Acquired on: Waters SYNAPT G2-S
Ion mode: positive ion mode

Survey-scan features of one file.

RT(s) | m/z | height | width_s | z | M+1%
59 | 262.126 | 6.7e3 | 20 | - | -
59 | 149.020 | 4.6e3 | 15 | - | -
59 | 149.044 | 2.8e3 | 24 | - | -
59 | 153.039 | 2.8e3 | 15 | - | -
63 | 163.122 | 5.0e4 | 17 | - | -
63 | 132.080 | 2.2e4 | 20 | - | -
63 | 130.064 | 1.0e4 | 17 | 1 | 15
63 | 202.117 | 7.0e3 | 17 | - | -
63 | 235.117 | 5.9e3 | 17 | - | -
63 | 136.075 | 5.5e3 | 20 | - | -
63 | 204.133 | 5.0e3 | 20 | - | -
63 | 160.107 | 4.9e3 | 17 | - | -
63 | 367.059 | 4.3e3 | 17 | - | -
63 | 247.126 | 4.2e3 | 20 | - | -
63 | 180.100 | 4.2e3 | 17 | - | -
63 | 117.056 | 4.1e3 | 12 | - | -
63 | 136.930 | 4.0e3 | 53 | - | -
63 | 106.064 | 3.8e3 | 12 | - | -
63 | 165.053 | 3.4e3 | 20 | - | -
63 | 184.106 | 3.3e3 | 12 | - | -
63 | 180.050 | 3.1e3 | 20 | - | -
63 | 123.043 | 2.9e3 | 25 | - | -
63 | 230.111 | 2.9e3 | 28 | - | -
63 | 119.048 | 2.9e3 | 17 | - | -
66 | 122.095 | 1.1e4 | 12 | - | -
66 | 163.085 | 1.0e4 | 15 | - | -
66 | 284.017 | 7.7e3 | 24 | - | -
66 | 344.056 | 6.3e3 | 20 | - | -
66 | 262.035 | 6.3e3 | 15 | - | -
66 | 216.030 | 5.5e3 | 24 | - | -
66 | 305.999 | 3.5e3 | 12 | - | -
66 | 300.105 | 3.3e3 | 24 | - | -
66 | 204.062 | 3.2e3 | 15 | - | -
66 | 274.100 | 2.8e3 | 20 | - | -
66 | 194.079 | 2.8e3 | 24 | - | -
71 | 241.153 | 1.9e4 | 32 | 1 | 13
71 | 199.106 | 7.2e3 | 20 | 1 | 10
71 | 231.082 | 4.5e3 | 28 | - | -
71 | 181.096 | 4.0e3 | 20 | - | -
71 | 379.082 | 3.3e3 | 23 | 1 | 18
71 | 357.100 | 2.9e3 | 23 | 1 | 24
71 | 198.073 | 2.7e3 | 16 | - | -
74 | 185.066 | 1.8e4 | 16 | - | -
74 | 218.079 | 1.5e4 | 16 | - | -
74 | 157.071 | 1.2e4 | 16 | 1 | 6
74 | 227.076 | 6.2e3 | 16 | - | -
74 | 164.106 | 3.7e3 | 25 | - | -
74 | 265.022 | 3.6e3 | 16 | - | -
74 | 223.012 | 2.8e3 | 16 | - | -
74 | 341.044 | 2.7e3 | 21 | - | -
79 | 174.122 | 4.0e4 | 21 | 1 | 8
79 | 326.083 | 5.0e3 | 13 | - | -
79 | 181.048 | 4.6e3 | 32 | - | -
79 | 129.054 | 3.6e3 | 13 | - | -
83 | 276.141 | 3.3e4 | 16 | - | -
83 | 151.060 | 2.1e4 | 16 | - | -
83 | 120.080 | 2.1e4 | 16 | - | -
83 | 179.116 | 1.3e4 | 20 | 1 | 12
83 | 343.060 | 1.2e4 | 16 | - | -
83 | 136.038 | 6.7e3 | 16 | - | -
83 | 125.022 | 5.4e3 | 16 | - | -
83 | 243.039 | 4.9e3 | 13 | - | -
87 | 153.065 | 2.9e4 | 20 | 1 | 8
87 | 173.077 | 1.7e4 | 15 | - | -
87 | 140.081 | 4.8e3 | 15 | - | -
87 | 139.002 | 3.6e3 | 15 | - | -
87 | 233.111 | 3.0e3 | 12 | - | -
87 | 251.135 | 2.7e3 | 20 | - | -
91 | 260.147 | 1.1e4 | 12 | - | -
91 | 182.066 | 1.1e4 | 16 | - | -
91 | 203.080 | 1.0e4 | 20 | - | -
91 | 311.071 | 9.6e3 | 16 | - | -
91 | 175.085 | 5.9e3 | 16 | - | -
94 | 154.049 | 5.0e4 | 16 | - | -
94 | 257.110 | 8.2e3 | 12 | 1 | 18
94 | 244.059 | 5.0e3 | 20 | - | -
94 | 140.069 | 4.5e3 | 44 | - | -
94 | 155.081 | 3.0e3 | 12 | - | -
99 | 262.162 | 3.3e4 | 17 | - | -
99 | 150.090 | 2.1e4 | 17 | - | -
99 | 155.054 | 1.5e4 | 20 | - | -
99 | 187.056 | 5.3e3 | 12 | - | -
99 | 193.096 | 5.0e3 | 29 | - | -
99 | 139.049 | 2.8e3 | 12 | - | -
103 | 180.087 | 1.8e5 | 17 | - | -
103 | 167.055 | 1.6e5 | 17 | - | -
103 | 367.146 | 1.3e4 | 22 | - | -
103 | 223.105 | 1.0e4 | 17 | - | -
103 | 195.111 | 9.8e3 | 34 | - | -
103 | 171.086 | 7.7e3 | 13 | - | -
103 | 178.121 | 6.2e3 | 17 | - | -
103 | 148.038 | 2.7e3 | 17 | - | -
107 | 120.080 | 1.1e5 | 17 | 1 | 9
107 | 302.157 | 3.7e4 | 17 | - | -
107 | 127.038 | 2.4e4 | 17 | - | -
107 | 124.038 | 2.2e4 | 13 | - | -
107 | 181.096 | 1.3e4 | 29 | - | -
107 | 103.054 | 1.3e4 | 24 | - | -
107 | 291.092 | 1.2e4 | 12 | - | -
107 | 163.085 | 1.1e4 | 17 | - | -
